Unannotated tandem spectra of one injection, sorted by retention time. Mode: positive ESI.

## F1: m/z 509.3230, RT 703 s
pk 133.087 907
pk 173.124 611
pk 177.115 777
pk 179.074 389
pk 183.063 407
pk 197.078 444
pk 210.150 999
pk 211.137 500
pk 265.105 370
pk 271.113 389
pk 311.177 500
pk 314.951 537
pk 327.298 370
pk 341.313 370
pk 373.936 389
pk 383.737 444
pk 386.110 370
pk 390.914 481
pk 395.149 407
pk 402.996 481
pk 407.012 500
pk 427.223 407
pk 457.341 629
pk 464.329 444
pk 467.310 407
pk 469.144 370
pk 487.343 722
pk 491.394 481

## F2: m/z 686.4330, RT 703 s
pk 107.087 847
pk 164.001 434
pk 221.186 434
pk 222.179 413
pk 250.180 434
pk 258.845 413
pk 284.891 608
pk 285.240 456
pk 295.230 413
pk 301.081 717
pk 335.221 543
pk 374.217 521
pk 377.292 565
pk 415.190 608
pk 428.207 456
pk 439.753 434
pk 443.857 456
pk 460.920 434
pk 483.330 478
pk 487.279 717
pk 508.424 456
pk 537.026 500
pk 561.388 521
pk 643.397 782
pk 653.354 434
pk 660.386 608
pk 668.403 999
pk 674.479 434

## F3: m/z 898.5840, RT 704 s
pk 193.081 68
pk 203.058 97
pk 510.278 89
pk 549.361 72
pk 549.822 68
pk 598.436 129
pk 637.393 75
pk 638.609 93
pk 643.407 111
pk 670.499 72
pk 676.415 86
pk 704.333 68
pk 708.518 104
pk 709.594 68
pk 733.424 118
pk 739.886 68
pk 768.941 72
pk 841.520 82
pk 871.527 72
pk 889.404 118
pk 890.030 89
pk 896.516 68
pk 898.592 999

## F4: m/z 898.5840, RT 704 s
pk 352.668 59
pk 399.268 64
pk 478.424 44
pk 548.393 46
pk 599.360 51
pk 636.736 51
pk 656.886 66
pk 670.842 134
pk 682.435 61
pk 694.208 44
pk 713.977 46
pk 728.911 51
pk 747.196 44
pk 858.284 59
pk 861.984 64
pk 862.476 44
pk 898.581 999

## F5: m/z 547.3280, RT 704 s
pk 131.077 221
pk 151.078 279
pk 231.092 209
pk 263.135 256
pk 273.997 279
pk 279.952 209
pk 281.124 209
pk 302.098 325
pk 307.827 349
pk 308.183 221
pk 334.087 209
pk 369.091 267
pk 369.114 279
pk 407.113 314
pk 413.235 209
pk 419.313 232
pk 424.801 221
pk 490.407 232
pk 507.327 999
pk 520.175 384
pk 530.470 221

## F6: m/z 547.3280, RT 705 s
pk 109.037 737
pk 137.133 360
pk 146.995 311
pk 177.049 475
pk 185.129 410
pk 186.129 311
pk 197.876 311
pk 250.145 328
pk 250.157 606
pk 259.053 311
pk 283.129 442
pk 287.126 672
pk 294.200 410
pk 311.366 377
pk 312.054 328
pk 334.204 999
pk 343.225 721
pk 349.226 442
pk 384.839 574
pk 410.905 442
pk 422.980 803
pk 460.348 442
pk 465.211 328
pk 486.398 393
pk 492.679 459
pk 507.289 492
pk 508.389 770
pk 521.801 508

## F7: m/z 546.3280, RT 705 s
pk 129.059 471
pk 152.045 339
pk 207.074 339
pk 230.987 414
pk 249.146 961
pk 250.137 377
pk 255.167 396
pk 263.967 339
pk 263.994 339
pk 267.156 396
pk 329.853 377
pk 336.358 358
pk 357.070 509
pk 371.234 414
pk 385.269 452
pk 389.225 358
pk 394.380 565
pk 397.338 452
pk 415.085 452
pk 443.747 659
pk 465.172 999
pk 493.490 433
pk 501.022 377
pk 501.420 377
pk 504.953 396
pk 528.403 414
pk 543.234 396
pk 544.038 471

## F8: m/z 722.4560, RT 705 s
pk 180.138 73
pk 289.148 66
pk 307.000 66
pk 351.950 73
pk 388.317 70
pk 406.209 66
pk 465.235 80
pk 467.351 83
pk 484.356 66
pk 490.231 66
pk 492.235 66
pk 496.069 66
pk 504.315 100
pk 548.978 63
pk 549.309 63
pk 553.825 66
pk 580.019 80
pk 594.343 80
pk 595.089 70
pk 596.333 63
pk 605.357 70
pk 636.257 73
pk 640.527 106
pk 669.369 90
pk 678.658 70
pk 699.750 113
pk 699.778 149
pk 722.456 999

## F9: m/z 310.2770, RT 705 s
pk 57.072 394
pk 81.068 309
pk 83.051 295
pk 88.078 267
pk 95.076 338
pk 102.085 253
pk 107.082 267
pk 109.062 422
pk 109.102 493
pk 111.114 267
pk 113.092 267
pk 135.116 366
pk 145.070 295
pk 171.114 267
pk 186.870 338
pk 190.078 295
pk 200.145 366
pk 206.120 338
pk 208.112 267
pk 225.038 281
pk 228.240 999
pk 240.162 295
pk 247.208 352
pk 250.908 281
pk 268.209 309
pk 268.298 281
pk 282.150 450
pk 292.197 267

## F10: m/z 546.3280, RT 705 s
pk 115.079 477
pk 135.124 409
pk 154.972 545
pk 176.139 704
pk 194.126 431
pk 221.074 431
pk 248.138 613
pk 256.094 431
pk 283.191 568
pk 303.307 454
pk 305.144 704
pk 328.222 636
pk 389.204 999
pk 404.159 568
pk 423.771 568
pk 427.221 522
pk 428.064 500
pk 436.413 794
pk 466.200 454
pk 466.374 545
pk 479.243 590
pk 483.380 431
pk 485.134 545
pk 496.345 431
pk 501.289 477
pk 505.288 772
pk 528.313 477
pk 529.391 590

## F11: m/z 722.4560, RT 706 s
pk 109.077 888
pk 113.062 500
pk 205.016 555
pk 229.083 666
pk 238.139 583
pk 394.854 666
pk 406.335 500
pk 410.243 555
pk 428.300 527
pk 451.248 722
pk 464.877 583
pk 481.280 999
pk 503.013 583
pk 519.205 722
pk 535.983 610
pk 540.041 527
pk 540.298 527
pk 545.431 527
pk 561.240 555
pk 582.547 555
pk 607.370 832
pk 610.033 555
pk 618.260 610
pk 666.398 638
pk 668.332 527
pk 681.556 555
pk 682.269 749
pk 699.791 832

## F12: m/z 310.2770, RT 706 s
pk 81.070 370
pk 85.031 222
pk 95.082 247
pk 95.091 999
pk 97.071 247
pk 107.087 247
pk 109.097 247
pk 129.971 259
pk 135.118 247
pk 148.023 222
pk 149.132 222
pk 151.073 296
pk 167.990 259
pk 171.092 222
pk 171.103 247
pk 186.134 407
pk 198.133 333
pk 207.097 222
pk 241.096 321
pk 265.145 247
pk 267.127 234
pk 289.986 308
pk 308.240 247

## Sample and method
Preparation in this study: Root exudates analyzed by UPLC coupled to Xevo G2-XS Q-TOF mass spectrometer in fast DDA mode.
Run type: pooled QC
Study: CoverCrop RootExudates LCMS/MS DDA
Accession: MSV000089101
